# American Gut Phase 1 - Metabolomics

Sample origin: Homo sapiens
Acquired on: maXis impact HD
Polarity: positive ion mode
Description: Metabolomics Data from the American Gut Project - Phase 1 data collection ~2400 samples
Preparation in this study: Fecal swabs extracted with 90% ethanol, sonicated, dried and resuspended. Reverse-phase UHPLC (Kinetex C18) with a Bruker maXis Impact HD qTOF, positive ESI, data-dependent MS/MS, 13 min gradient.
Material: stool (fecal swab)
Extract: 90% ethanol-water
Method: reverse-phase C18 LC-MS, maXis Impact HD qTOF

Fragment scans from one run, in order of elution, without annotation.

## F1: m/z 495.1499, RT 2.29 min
mz[98.0614]=7
mz[281.1037]=6
mz[296.1145]=6
mz[313.0201]=6
mz[340.1034]=11
mz[357.0228]=6
mz[372.9054]=6
mz[375.2000]=10
mz[394.2783]=6
mz[434.1036]=6
mz[476.2397]=7
mz[493.1273]=10
mz[493.2010]=13
mz[495.1481]=100

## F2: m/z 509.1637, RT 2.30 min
mz[133.0854]=6
mz[249.1085]=4
mz[327.1977]=5
mz[349.1820]=10
mz[369.0377]=5
mz[411.0847]=4
mz[411.7157]=5
mz[429.2061]=4
mz[452.1681]=4
mz[488.7934]=4
mz[489.1320]=5
mz[489.1731]=6
mz[507.2050]=4
mz[509.1644]=100

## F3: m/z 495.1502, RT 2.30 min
mz[113.0671]=3
mz[142.9419]=5
mz[210.0531]=4
mz[253.1003]=4
mz[265.1031]=4
mz[329.0699]=4
mz[375.2085]=13
mz[435.3826]=3
mz[449.2192]=4
mz[460.4662]=3
mz[464.1816]=3
mz[492.2071]=4
mz[493.2618]=4
mz[495.1450]=100

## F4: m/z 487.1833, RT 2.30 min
mz[134.9973]=8
mz[153.0810]=8
mz[163.0342]=8
mz[165.9428]=8
mz[251.0859]=10
mz[254.0563]=7
mz[268.1145]=10
mz[269.1561]=8
mz[324.2002]=7
mz[393.2116]=100
mz[394.2151]=14
mz[423.2247]=10
mz[453.3868]=8
mz[487.1902]=44

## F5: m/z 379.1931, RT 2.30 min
mz[111.0801]=8
mz[118.0311]=8
mz[137.0821]=8
mz[138.0900]=8
mz[278.9587]=7
mz[299.0626]=11
mz[314.0641]=9
mz[316.1127]=9
mz[361.1407]=8
mz[362.1474]=10
mz[377.0529]=8
mz[377.1387]=31
mz[377.1908]=22
mz[379.1935]=100

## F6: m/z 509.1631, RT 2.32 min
mz[110.0698]=3
mz[169.9565]=3
mz[195.0570]=5
mz[210.0881]=3
mz[237.0680]=3
mz[243.1145]=3
mz[243.9531]=3
mz[273.1273]=3
mz[289.0442]=3
mz[315.0645]=3
mz[503.4375]=3
mz[506.1643]=3
mz[507.1235]=3
mz[509.1628]=100

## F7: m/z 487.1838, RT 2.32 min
mz[124.0772]=11
mz[125.0692]=12
mz[145.0176]=11
mz[212.1336]=11
mz[259.0918]=18
mz[261.1953]=11
mz[271.0616]=10
mz[277.0919]=10
mz[289.1346]=13
mz[352.0192]=11
mz[393.2082]=55
mz[409.1754]=38
mz[423.2150]=10
mz[487.1807]=100

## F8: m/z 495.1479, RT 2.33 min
mz[137.0191]=2
mz[153.0878]=2
mz[243.1247]=2
mz[264.1596]=2
mz[272.0123]=3
mz[309.0738]=3
mz[375.1976]=12
mz[376.2064]=4
mz[391.1974]=3
mz[415.1939]=5
mz[434.2823]=2
mz[493.1548]=7
mz[493.2334]=4
mz[495.1460]=100

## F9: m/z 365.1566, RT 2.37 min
mz[305.1592]=10
mz[306.1607]=3
mz[363.1629]=100
mz[365.1586]=23

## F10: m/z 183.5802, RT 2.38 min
mz[126.0440]=16
mz[135.0498]=7
mz[139.0515]=25
mz[141.9564]=3
mz[143.0045]=6
mz[145.0203]=8
mz[148.0560]=21
mz[159.9707]=6
mz[161.0097]=3
mz[161.0647]=100
mz[163.0291]=14
mz[164.0322]=4
mz[177.9818]=4
mz[181.0401]=6

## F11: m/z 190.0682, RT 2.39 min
mz[95.0513]=1
mz[110.8898]=2
mz[126.0433]=8
mz[135.0499]=2
mz[139.0517]=12
mz[148.0570]=5
mz[155.0469]=2
mz[159.0447]=1
mz[161.0653]=27
mz[163.0321]=4
mz[167.9833]=1
mz[168.0541]=4
mz[181.0396]=2
mz[190.0680]=100

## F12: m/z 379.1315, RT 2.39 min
mz[145.0178]=3
mz[189.0447]=4
mz[195.0563]=4
mz[207.0536]=6
mz[221.0709]=6
mz[239.0861]=2
mz[251.0790]=5
mz[265.0969]=9
mz[277.0925]=7
mz[319.1378]=15
mz[320.1385]=4
mz[321.1214]=11
mz[377.1430]=66
mz[379.1303]=100

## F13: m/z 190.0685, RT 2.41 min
mz[112.0164]=2
mz[126.0425]=3
mz[126.0567]=2
mz[139.0525]=13
mz[144.0414]=3
mz[146.0592]=6
mz[148.0573]=4
mz[152.0622]=3
mz[161.0660]=37
mz[163.0235]=3
mz[168.0548]=6
mz[178.0456]=2
mz[181.0387]=3
mz[190.0685]=100

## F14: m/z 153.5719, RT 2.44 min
mz[103.0430]=30
mz[118.0537]=26
mz[121.0753]=35
mz[132.0736]=23
mz[135.0530]=22
mz[135.0803]=77
mz[136.0835]=34
mz[139.0728]=37
mz[140.1020]=30
mz[142.9709]=21
mz[144.0706]=77
mz[145.0609]=100
mz[147.0549]=29
mz[149.9832]=31

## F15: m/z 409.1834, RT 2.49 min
mz[363.1644]=4
mz[407.1887]=100
mz[409.1838]=97

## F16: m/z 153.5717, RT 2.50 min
mz[111.9674]=19
mz[112.0270]=22
mz[120.0687]=16
mz[132.0637]=15
mz[135.0825]=100
mz[136.0827]=18
mz[139.0684]=39
mz[144.0613]=14
mz[145.0569]=39

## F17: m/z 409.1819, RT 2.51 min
mz[349.1847]=13
mz[350.1904]=3
mz[407.1891]=100
mz[409.1843]=80

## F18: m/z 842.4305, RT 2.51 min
mz[172.0647]=3
mz[265.1078]=2
mz[289.1087]=27
mz[290.1111]=5
mz[306.1356]=18
mz[307.1359]=4
mz[324.1459]=7
mz[472.2093]=100
mz[473.2126]=26
mz[474.2124]=6

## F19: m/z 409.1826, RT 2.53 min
mz[349.1843]=14
mz[407.1891]=100
mz[409.1858]=13

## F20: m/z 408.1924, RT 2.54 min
mz[349.1840]=55
mz[350.1868]=11
mz[351.1910]=2
mz[408.1927]=100

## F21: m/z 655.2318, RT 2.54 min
mz[89.0578]=6
mz[103.0378]=9
mz[133.0863]=9
mz[156.0112]=33
mz[177.1101]=4
mz[178.1109]=2
mz[191.0941]=5
mz[253.1615]=3
mz[271.0345]=27
mz[272.0358]=9
mz[367.1979]=4
mz[385.2078]=100
mz[386.2123]=20
mz[387.2023]=2

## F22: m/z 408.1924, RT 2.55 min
mz[349.1838]=49
mz[350.1857]=10
mz[408.1926]=100

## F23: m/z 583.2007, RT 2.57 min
mz[120.0427]=3
mz[144.9339]=3
mz[202.1110]=5
mz[250.0783]=3
mz[308.0994]=3
mz[399.1012]=3
mz[463.2570]=7
mz[481.2564]=5
mz[483.2656]=4
mz[509.3071]=3
mz[543.1481]=3
mz[567.2833]=4
mz[580.1957]=9
mz[583.2036]=100

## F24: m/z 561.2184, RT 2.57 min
mz[142.0523]=10
mz[197.0914]=6
mz[198.9590]=6
mz[221.0715]=12
mz[275.1544]=6
mz[421.1557]=7
mz[460.1250]=7
mz[481.2645]=100
mz[482.2704]=21
mz[483.2617]=6
mz[492.6681]=6
mz[497.7083]=7
mz[503.1172]=6
mz[559.2583]=6

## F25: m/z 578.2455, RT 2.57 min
mz[92.9466]=4
mz[145.1035]=3
mz[251.0893]=4
mz[253.0070]=3
mz[281.9146]=3
mz[321.1169]=4
mz[375.1229]=3
mz[381.1125]=4
mz[425.4427]=3
mz[431.1285]=4
mz[453.2090]=4
mz[481.2630]=100
mz[482.2655]=13
mz[557.2375]=4

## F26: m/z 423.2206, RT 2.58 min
mz[111.0456]=3
mz[142.0542]=2
mz[203.1823]=3
mz[205.1695]=4
mz[206.1136]=2
mz[341.9949]=2
mz[363.1614]=14
mz[364.1687]=3
mz[385.1231]=2
mz[391.2007]=5
mz[406.1985]=3
mz[420.9639]=3
mz[421.1676]=100
mz[423.2208]=96

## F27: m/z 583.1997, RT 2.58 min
mz[89.0572]=8
mz[150.0559]=7
mz[154.1217]=7
mz[188.0605]=7
mz[243.1242]=7
mz[425.9898]=8
mz[439.1190]=7
mz[443.1721]=7
mz[463.2499]=15
mz[464.2621]=7
mz[483.2613]=7
mz[504.7672]=9
mz[573.1930]=8
mz[583.2015]=100

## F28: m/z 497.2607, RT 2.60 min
mz[81.0730]=8
mz[159.1178]=8
mz[189.0416]=11
mz[251.0799]=14
mz[285.0429]=8
mz[374.1704]=10
mz[393.2072]=8
mz[444.8851]=8
mz[453.2071]=23
mz[463.1142]=8
mz[479.2461]=13
mz[494.2620]=12
mz[495.2407]=57
mz[497.2562]=100

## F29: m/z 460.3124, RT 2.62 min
mz[89.0608]=12
mz[131.0691]=4
mz[133.0868]=16
mz[177.1132]=10
mz[193.0765]=3
mz[195.0578]=5
mz[227.1064]=7
mz[309.1901]=3
mz[321.1517]=4
mz[327.1991]=4
mz[415.2524]=41
mz[416.2618]=3
mz[421.1675]=3
mz[460.3113]=100

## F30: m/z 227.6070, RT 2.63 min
mz[126.0433]=7
mz[139.0514]=14
mz[145.0172]=13
mz[148.0579]=14
mz[161.0648]=55
mz[163.0276]=31
mz[174.0726]=5
mz[181.0403]=18
mz[183.0778]=63
mz[189.0439]=17
mz[196.0854]=9
mz[205.0912]=100
mz[207.0535]=48
mz[225.0656]=10

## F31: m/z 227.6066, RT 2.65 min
mz[126.0452]=8
mz[139.0515]=13
mz[145.0196]=11
mz[161.0656]=79
mz[163.0276]=24
mz[174.0730]=9
mz[181.0390]=14
mz[183.0783]=46
mz[189.0456]=11
mz[196.0867]=8
mz[205.0922]=100
mz[206.0934]=14
mz[207.0541]=46
mz[225.0638]=7

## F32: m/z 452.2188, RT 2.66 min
mz[393.2100]=49
mz[394.2136]=9
mz[452.2191]=100

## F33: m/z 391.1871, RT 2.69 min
mz[123.0447]=10
mz[125.0396]=10
mz[166.0292]=12
mz[177.1202]=11
mz[189.0419]=10
mz[248.1561]=11
mz[273.1302]=17
mz[333.1472]=11
mz[333.1864]=10
mz[336.8159]=9
mz[344.0168]=10
mz[349.0034]=12
mz[389.2152]=10
mz[391.1888]=100

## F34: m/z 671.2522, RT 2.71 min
mz[153.0359]=8
mz[219.1378]=9
mz[258.2164]=8
mz[294.9873]=9
mz[313.1342]=9
mz[430.1831]=12
mz[517.2560]=10
mz[551.3093]=19
mz[569.3238]=10
mz[571.3205]=21
mz[580.6292]=10
mz[668.3624]=11
mz[669.1213]=9
mz[671.2557]=100

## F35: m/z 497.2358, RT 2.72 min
mz[249.1108]=1
mz[363.1630]=1
mz[393.2138]=1
mz[495.2411]=37
mz[497.2371]=100

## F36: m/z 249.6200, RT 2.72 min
mz[139.0526]=14
mz[145.0182]=8
mz[161.0670]=25
mz[163.0300]=23
mz[174.0727]=10
mz[181.0383]=10
mz[183.0801]=29
mz[189.0438]=12
mz[196.0848]=9
mz[205.0921]=39
mz[207.0537]=43
mz[225.0663]=9
mz[227.1046]=100
mz[233.0708]=29

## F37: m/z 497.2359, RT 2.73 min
mz[437.2386]=5
mz[438.2405]=2
mz[495.2422]=70
mz[497.2356]=100

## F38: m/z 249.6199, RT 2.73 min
mz[89.0604]=11
mz[145.0165]=24
mz[161.0640]=40
mz[163.0289]=21
mz[174.0737]=11
mz[181.0391]=12
mz[183.0780]=35
mz[189.0456]=12
mz[196.0861]=11
mz[205.0916]=40
mz[207.0554]=50
mz[225.0639]=10
mz[227.1051]=100
mz[233.0705]=35

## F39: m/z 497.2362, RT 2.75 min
mz[437.2361]=10
mz[495.2417]=100
mz[497.2390]=13

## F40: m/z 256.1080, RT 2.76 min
mz[116.9622]=4
mz[161.0670]=15
mz[163.0301]=7
mz[168.0559]=5
mz[174.0741]=9
mz[181.0403]=5
mz[183.0792]=9
mz[189.0468]=4
mz[190.0650]=4
mz[203.0742]=10
mz[204.0758]=4
mz[205.0943]=7
mz[251.0818]=5
mz[256.1069]=100

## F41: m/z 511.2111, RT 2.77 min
mz[133.0852]=2
mz[267.1181]=3
mz[393.2143]=4
mz[451.2129]=6
mz[452.2235]=3
mz[509.2215]=100
mz[511.2158]=61

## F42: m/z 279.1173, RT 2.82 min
mz[138.0312]=10
mz[147.0395]=62
mz[159.0489]=8
mz[160.0479]=26
mz[160.9863]=7
mz[178.9996]=13
mz[182.0581]=12
mz[204.0731]=21
mz[205.0156]=19
mz[227.0940]=9
mz[235.0865]=14
mz[249.0418]=24
mz[257.1067]=11
mz[279.1173]=100

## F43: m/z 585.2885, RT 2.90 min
mz[558.0137]=1
mz[583.1848]=1
mz[583.2936]=36
mz[585.2894]=100

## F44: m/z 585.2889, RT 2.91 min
mz[525.2891]=9
mz[526.2932]=3
mz[583.2933]=100
mz[585.2895]=56

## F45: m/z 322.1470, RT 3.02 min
mz[89.0615]=9
mz[145.0163]=7
mz[146.0426]=10
mz[163.0288]=8
mz[164.0689]=13
mz[182.0778]=10
mz[195.0938]=8
mz[204.0773]=16
mz[207.0553]=9
mz[218.0967]=10
mz[234.0965]=9
mz[277.0966]=9
mz[293.1471]=14
mz[322.1472]=100

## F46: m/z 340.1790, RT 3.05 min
mz[89.0592]=2
mz[133.0876]=2
mz[142.0368]=1
mz[144.0750]=1
mz[166.0909]=1
mz[188.1115]=1
mz[207.0485]=1
mz[219.0840]=1
mz[251.0880]=1
mz[316.1604]=1
mz[337.6689]=2
mz[338.1764]=4
mz[338.6768]=2
mz[340.1790]=100

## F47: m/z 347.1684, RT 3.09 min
mz[89.0604]=44
mz[133.0856]=25
mz[135.1007]=8
mz[146.0952]=11
mz[151.0988]=7
mz[155.0984]=15
mz[175.0953]=5
mz[177.1111]=15
mz[180.1031]=40
mz[221.1389]=19
mz[242.1208]=5
mz[303.1695]=18
mz[345.1564]=6
mz[347.1675]=100

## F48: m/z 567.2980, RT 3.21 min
mz[87.0443]=3
mz[89.0585]=4
mz[133.0868]=2
mz[135.0215]=2
mz[517.2492]=2
mz[525.2791]=2
mz[526.3018]=2
mz[560.7917]=2
mz[564.2725]=2
mz[564.3536]=3
mz[565.1868]=2
mz[565.2772]=2
mz[565.3532]=3
mz[567.2975]=100

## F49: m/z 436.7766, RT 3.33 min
mz[89.0596]=100
mz[133.0856]=99
mz[144.0787]=14
mz[155.1005]=16
mz[166.0911]=24
mz[177.1133]=60
mz[188.1058]=17
mz[199.1268]=18
mz[221.1395]=29
mz[232.1313]=8
mz[243.1525]=9
mz[265.1666]=9
mz[428.2634]=15
mz[435.2234]=15

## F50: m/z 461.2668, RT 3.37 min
mz[87.0429]=10
mz[89.0594]=100
mz[133.0857]=93
mz[144.0773]=27
mz[155.0988]=13
mz[166.0905]=37
mz[177.1116]=46
mz[188.1040]=23
mz[199.1265]=11
mz[210.1181]=17
mz[221.1393]=23
mz[232.1295]=14
mz[243.1511]=12
mz[461.2668]=9

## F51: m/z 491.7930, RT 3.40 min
mz[87.0424]=17
mz[89.0597]=76
mz[133.0852]=100
mz[144.0770]=25
mz[177.1137]=38
mz[188.1019]=22
mz[210.1179]=52
mz[221.1371]=17
mz[232.1303]=22
mz[254.1431]=17
mz[276.1555]=17
mz[480.8024]=24
mz[483.2813]=63
mz[483.7841]=36

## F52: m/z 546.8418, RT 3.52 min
mz[87.0428]=13
mz[89.0594]=93
mz[133.0858]=100
mz[144.0788]=17
mz[166.0912]=30
mz[177.1137]=47
mz[188.1031]=21
mz[199.1263]=15
mz[210.1161]=13
mz[221.1396]=40
mz[232.1303]=13
mz[254.1434]=16
mz[545.2859]=38
mz[546.8416]=14

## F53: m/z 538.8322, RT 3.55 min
mz[80.0544]=11
mz[87.0454]=11
mz[89.0588]=78
mz[102.0683]=16
mz[117.0895]=13
mz[133.0866]=100
mz[155.0994]=26
mz[177.1136]=83
mz[199.1274]=15
mz[221.1389]=48
mz[222.1408]=9
mz[243.1535]=14
mz[265.1638]=13
mz[309.1948]=8

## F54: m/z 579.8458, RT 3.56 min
mz[89.0589]=64
mz[133.0857]=82
mz[177.1125]=37
mz[188.1025]=27
mz[210.1193]=19
mz[232.1304]=20
mz[254.1437]=20
mz[568.8561]=19
mz[569.3603]=19
mz[571.3315]=55
mz[571.8353]=43
mz[577.3765]=18
mz[577.8769]=20
mz[579.8434]=100

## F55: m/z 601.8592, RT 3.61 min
mz[89.0598]=56
mz[133.0856]=100
mz[144.0774]=33
mz[166.0925]=19
mz[177.1122]=60
mz[221.1390]=18
mz[276.1591]=17
mz[590.8672]=34
mz[591.3734]=27
mz[593.3485]=40
mz[593.8531]=25
mz[599.3821]=31
mz[599.8868]=20
mz[601.8586]=79

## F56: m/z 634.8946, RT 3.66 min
mz[87.0454]=7
mz[89.0592]=53
mz[131.0701]=7
mz[133.0852]=100
mz[166.0905]=13
mz[177.1118]=38
mz[188.1028]=15
mz[210.1149]=7
mz[221.1409]=19
mz[265.1633]=8
mz[283.1732]=8
mz[296.1890]=9
mz[633.3331]=25
mz[634.8956]=18

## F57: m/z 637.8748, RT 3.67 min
mz[87.0433]=18
mz[89.0596]=72
mz[133.0858]=100
mz[134.0906]=12
mz[144.0781]=15
mz[177.1134]=53
mz[178.1194]=11
mz[221.1393]=31
mz[232.1329]=11
mz[243.1511]=18
mz[254.1465]=11
mz[634.8867]=12
mz[635.3910]=16
mz[635.9016]=15

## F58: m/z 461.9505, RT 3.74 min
mz[80.0551]=15
mz[87.0433]=8
mz[89.0587]=72
mz[102.0678]=34
mz[111.0722]=8
mz[124.0824]=29
mz[133.0855]=100
mz[142.0897]=10
mz[155.1007]=54
mz[168.1085]=19
mz[177.1116]=45
mz[199.1224]=14
mz[221.1414]=15
mz[243.1557]=8

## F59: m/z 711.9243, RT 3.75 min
mz[89.0594]=72
mz[131.0699]=29
mz[133.0858]=100
mz[166.0898]=22
mz[177.1138]=50
mz[221.1398]=36
mz[265.1691]=24
mz[309.1836]=20
mz[703.4099]=23
mz[703.9053]=16
mz[704.4200]=20
mz[709.4484]=44
mz[709.9522]=22
mz[711.9223]=87

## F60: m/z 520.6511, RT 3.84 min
mz[80.0551]=10
mz[87.0427]=11
mz[89.0590]=100
mz[102.0681]=23
mz[111.0726]=9
mz[124.0803]=25
mz[133.0870]=75
mz[146.0940]=29
mz[155.0994]=26
mz[166.0904]=10
mz[177.1119]=66
mz[199.1266]=19
mz[221.1362]=27
mz[243.1515]=9

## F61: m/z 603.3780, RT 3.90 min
mz[89.0602]=14
mz[133.0874]=11
mz[177.1122]=7
mz[215.1284]=100
mz[216.1347]=11
mz[259.1550]=12
mz[303.1803]=13
mz[304.1809]=6
mz[347.2049]=6
mz[567.3384]=17
mz[568.3411]=7
mz[585.3489]=19
mz[586.3428]=5
mz[603.3748]=25

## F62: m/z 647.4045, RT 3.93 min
mz[89.0594]=19
mz[133.0848]=10
mz[177.1117]=6
mz[197.1176]=6
mz[215.1281]=100
mz[216.1294]=12
mz[241.1473]=5
mz[259.1540]=18
mz[303.1810]=17
mz[347.2121]=6
mz[611.3616]=8
mz[612.3699]=6
mz[629.3788]=18
mz[647.4020]=29

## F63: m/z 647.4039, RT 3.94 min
mz[89.0592]=14
mz[133.0849]=15
mz[177.1113]=12
mz[197.1182]=5
mz[215.1281]=100
mz[216.1302]=12
mz[259.1539]=10
mz[303.1819]=16
mz[347.2013]=4
mz[611.3624]=9
mz[629.3694]=16
mz[630.3875]=9
mz[644.0042]=5
mz[647.4040]=33

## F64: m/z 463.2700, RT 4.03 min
mz[147.9761]=18
mz[160.0850]=15
mz[199.1336]=100
mz[207.1062]=14
mz[215.0891]=19
mz[222.1505]=15
mz[232.1475]=14
mz[369.2274]=15
mz[412.9943]=17
mz[427.2666]=14
mz[445.2652]=66
mz[446.2521]=20
mz[460.3041]=18
mz[463.2660]=78

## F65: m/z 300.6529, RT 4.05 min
mz[107.0603]=37
mz[144.0667]=21
mz[145.0521]=27
mz[145.0720]=30
mz[149.0703]=44
mz[167.0828]=66
mz[170.0729]=17
mz[172.0637]=51
mz[189.0773]=20
mz[218.1160]=17
mz[262.1092]=23
mz[265.1823]=18
mz[289.1085]=100
mz[290.1103]=24

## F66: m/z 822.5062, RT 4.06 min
mz[95.0488]=6
mz[133.0866]=13
mz[141.0537]=6
mz[177.1159]=12
mz[197.1185]=8
mz[215.1285]=56
mz[216.1301]=6
mz[241.1469]=7
mz[259.1524]=5
mz[303.1702]=7
mz[723.2136]=4
mz[805.4747]=9
mz[819.3876]=4
mz[822.5012]=100

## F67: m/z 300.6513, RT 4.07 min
mz[107.0595]=55
mz[131.0583]=27
mz[144.0683]=19
mz[145.0619]=25
mz[148.0876]=16
mz[149.0707]=72
mz[154.0652]=26
mz[167.0814]=77
mz[172.0663]=19
mz[176.0663]=13
mz[189.0663]=28
mz[218.1177]=21
mz[289.1099]=100
mz[290.1115]=19

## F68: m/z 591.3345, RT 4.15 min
mz[80.0541]=6
mz[87.0405]=9
mz[89.0589]=12
mz[133.0861]=28
mz[177.1145]=8
mz[199.1286]=29
mz[221.1381]=13
mz[232.1288]=7
mz[243.1478]=6
mz[343.1664]=10
mz[344.1703]=7
mz[588.3467]=8
mz[589.3365]=8
mz[591.3342]=100

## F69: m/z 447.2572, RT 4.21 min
mz[149.0246]=8
mz[193.0500]=6
mz[237.0788]=11
mz[238.0799]=4
mz[266.1414]=3
mz[341.0652]=5
mz[344.0271]=4
mz[359.0746]=6
mz[385.0942]=11
mz[428.3239]=13
mz[429.0717]=4
mz[430.1204]=5
mz[430.3389]=9
mz[447.2546]=100

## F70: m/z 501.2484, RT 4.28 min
mz[95.0501]=24
mz[121.1024]=31
mz[133.0821]=27
mz[143.1030]=22
mz[345.1877]=25
mz[377.2198]=34
mz[381.1870]=32
mz[405.2095]=34
mz[423.2219]=27
mz[441.2195]=45
mz[484.2546]=27
mz[498.2897]=25
mz[499.2112]=37
mz[501.2436]=100

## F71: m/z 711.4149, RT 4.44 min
mz[133.0862]=6
mz[143.1123]=4
mz[192.0805]=3
mz[354.1878]=2
mz[385.0836]=3
mz[429.1348]=3
mz[624.2133]=2
mz[694.5132]=2
mz[707.4638]=4
mz[708.4252]=2
mz[708.4744]=3
mz[709.4120]=4
mz[709.4821]=3
mz[711.4123]=100

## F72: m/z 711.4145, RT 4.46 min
mz[143.1060]=17
mz[229.1924]=7
mz[237.1494]=10
mz[316.1239]=7
mz[318.1908]=8
mz[321.2209]=7
mz[389.0593]=7
mz[413.3155]=7
mz[437.1835]=8
mz[565.3284]=7
mz[661.9004]=7
mz[708.3806]=9
mz[708.4547]=8
mz[711.4087]=100

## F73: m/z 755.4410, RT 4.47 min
mz[133.0778]=5
mz[171.1221]=7
mz[268.1383]=11
mz[271.1422]=8
mz[283.1803]=7
mz[401.1846]=7
mz[433.6526]=5
mz[442.2076]=8
mz[523.6989]=6
mz[558.2268]=6
mz[708.0316]=9
mz[747.0648]=6
mz[752.8893]=6
mz[755.4343]=100

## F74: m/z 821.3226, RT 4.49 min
mz[131.0824]=14
mz[133.0829]=18
mz[181.1003]=8
mz[229.1302]=9
mz[237.1500]=8
mz[337.3696]=11
mz[430.1278]=10
mz[440.9631]=8
mz[451.1853]=9
mz[513.2396]=9
mz[770.8006]=12
mz[817.3641]=13
mz[819.3982]=9
mz[821.3157]=100

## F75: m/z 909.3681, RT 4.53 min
mz[155.0718]=10
mz[196.1155]=19
mz[251.0852]=19
mz[383.1077]=10
mz[403.2477]=11
mz[414.2270]=10
mz[565.8737]=12
mz[783.2471]=11
mz[809.3502]=12
mz[853.3218]=18
mz[905.0604]=11
mz[906.3771]=15
mz[906.5270]=18
mz[909.3765]=100

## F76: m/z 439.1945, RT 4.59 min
mz[95.0524]=5
mz[103.0388]=9
mz[119.0862]=7
mz[131.0898]=7
mz[157.1205]=6
mz[177.1315]=11
mz[259.0999]=5
mz[259.1294]=9
mz[376.9230]=6
mz[381.2206]=5
mz[415.1546]=8
mz[422.2112]=6
mz[437.2899]=6
mz[439.1910]=100

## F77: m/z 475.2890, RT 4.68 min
mz[191.1403]=8
mz[213.1542]=6
mz[279.1682]=6
mz[289.1078]=18
mz[292.2562]=6
mz[306.6655]=7
mz[413.2717]=7
mz[441.3445]=7
mz[456.7636]=6
mz[472.2179]=8
mz[472.3535]=27
mz[473.2790]=14
mz[473.3521]=8
mz[475.2834]=100

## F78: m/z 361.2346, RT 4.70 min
mz[135.1159]=10
mz[161.1288]=11
mz[179.1372]=11
mz[200.1672]=6
mz[239.2006]=6
mz[240.1672]=13
mz[244.0549]=6
mz[255.2143]=9
mz[301.1505]=9
mz[338.3857]=8
mz[343.2314]=9
mz[359.2210]=9
mz[359.6902]=9
mz[361.2397]=100

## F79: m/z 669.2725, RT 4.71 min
mz[169.0966]=18
mz[169.1266]=21
mz[177.1034]=14
mz[244.0602]=12
mz[287.1660]=23
mz[293.2115]=16
mz[327.1450]=13
mz[444.2442]=13
mz[610.2574]=23
mz[622.0334]=19
mz[667.2020]=18
mz[667.3771]=22
mz[667.4173]=15
mz[669.2742]=100

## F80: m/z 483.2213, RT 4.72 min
mz[171.1412]=7
mz[183.1131]=9
mz[363.1714]=15
mz[400.6506]=7
mz[421.1914]=10
mz[423.2034]=18
mz[465.3067]=7
mz[467.3085]=7
mz[480.2699]=16
mz[480.3470]=37
mz[481.2061]=58
mz[481.2744]=12
mz[481.3534]=10
mz[483.2249]=100

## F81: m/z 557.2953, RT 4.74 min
mz[117.0884]=9
mz[125.0733]=5
mz[131.0693]=8
mz[149.0901]=5
mz[175.1373]=6
mz[182.0555]=5
mz[233.1731]=10
mz[358.2882]=7
mz[435.2057]=5
mz[541.3905]=7
mz[554.2560]=7
mz[555.2438]=6
mz[555.3184]=7
mz[557.2943]=100

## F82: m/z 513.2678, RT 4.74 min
mz[187.1573]=9
mz[197.1348]=10
mz[205.0178]=9
mz[221.1431]=9
mz[225.1840]=10
mz[263.2093]=10
mz[303.1502]=10
mz[395.1978]=11
mz[451.2413]=9
mz[461.2149]=18
mz[510.7279]=9
mz[511.2590]=11
mz[511.3138]=24
mz[513.2686]=100

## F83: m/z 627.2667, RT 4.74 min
mz[133.0863]=11
mz[146.0986]=8
mz[173.1039]=7
mz[225.1905]=6
mz[250.1506]=6
mz[457.9977]=7
mz[479.9929]=7
mz[567.2404]=6
mz[567.2903]=8
mz[624.0366]=100
mz[625.0378]=38
mz[625.2369]=9
mz[625.3295]=9
mz[627.2596]=68

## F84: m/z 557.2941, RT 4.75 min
mz[102.0687]=5
mz[117.0905]=4
mz[128.0695]=3
mz[171.1367]=4
mz[245.0887]=4
mz[283.2136]=3
mz[304.1696]=4
mz[393.2017]=3
mz[434.4641]=3
mz[501.3027]=4
mz[518.3609]=4
mz[554.3483]=5
mz[555.2633]=7
mz[557.2949]=100

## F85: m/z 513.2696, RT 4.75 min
mz[95.0486]=5
mz[159.0024]=6
mz[171.1328]=7
mz[245.1002]=5
mz[325.1600]=5
mz[395.1851]=6
mz[414.7859]=5
mz[461.2145]=13
mz[461.2600]=7
mz[462.2163]=9
mz[476.3443]=6
mz[510.3239]=6
mz[511.3495]=5
mz[513.2669]=100

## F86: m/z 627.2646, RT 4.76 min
mz[133.0908]=12
mz[154.0384]=8
mz[241.1815]=11
mz[247.9324]=8
mz[267.1315]=7
mz[287.9529]=10
mz[352.9649]=8
mz[387.1781]=12
mz[541.0153]=9
mz[567.2300]=13
mz[624.0340]=100
mz[625.0314]=15
mz[625.2356]=8
mz[627.2631]=58

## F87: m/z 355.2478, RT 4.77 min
mz[81.0714]=7
mz[111.0838]=6
mz[139.8184]=8
mz[142.9434]=8
mz[159.1201]=8
mz[161.1299]=6
mz[171.0526]=10
mz[211.1653]=11
mz[323.0953]=7
mz[324.1415]=7
mz[338.2200]=6
mz[347.6876]=8
mz[353.2028]=6
mz[355.2482]=100

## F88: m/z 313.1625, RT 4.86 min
mz[79.0371]=12
mz[107.0484]=8
mz[195.1159]=11
mz[209.1139]=14
mz[211.0789]=9
mz[267.0786]=12
mz[276.2072]=8
mz[289.1148]=8
mz[293.2040]=8
mz[293.2250]=8
mz[295.2156]=10
mz[297.2111]=11
mz[306.1392]=9
mz[313.1658]=100

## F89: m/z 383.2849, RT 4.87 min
mz[171.1385]=100
mz[172.1412]=12
mz[365.2553]=11
mz[381.1846]=2

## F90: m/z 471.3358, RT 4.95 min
mz[89.0593]=5
mz[133.0861]=4
mz[171.1384]=100
mz[172.1416]=11
mz[177.1106]=2
mz[453.3062]=18
mz[454.3104]=5
mz[471.3351]=4

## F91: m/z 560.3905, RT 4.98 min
mz[89.0595]=5
mz[133.0858]=6
mz[171.1385]=100
mz[172.1424]=12
mz[177.1128]=3
mz[541.3582]=19
mz[542.3616]=6
mz[558.3855]=40
mz[560.3913]=3
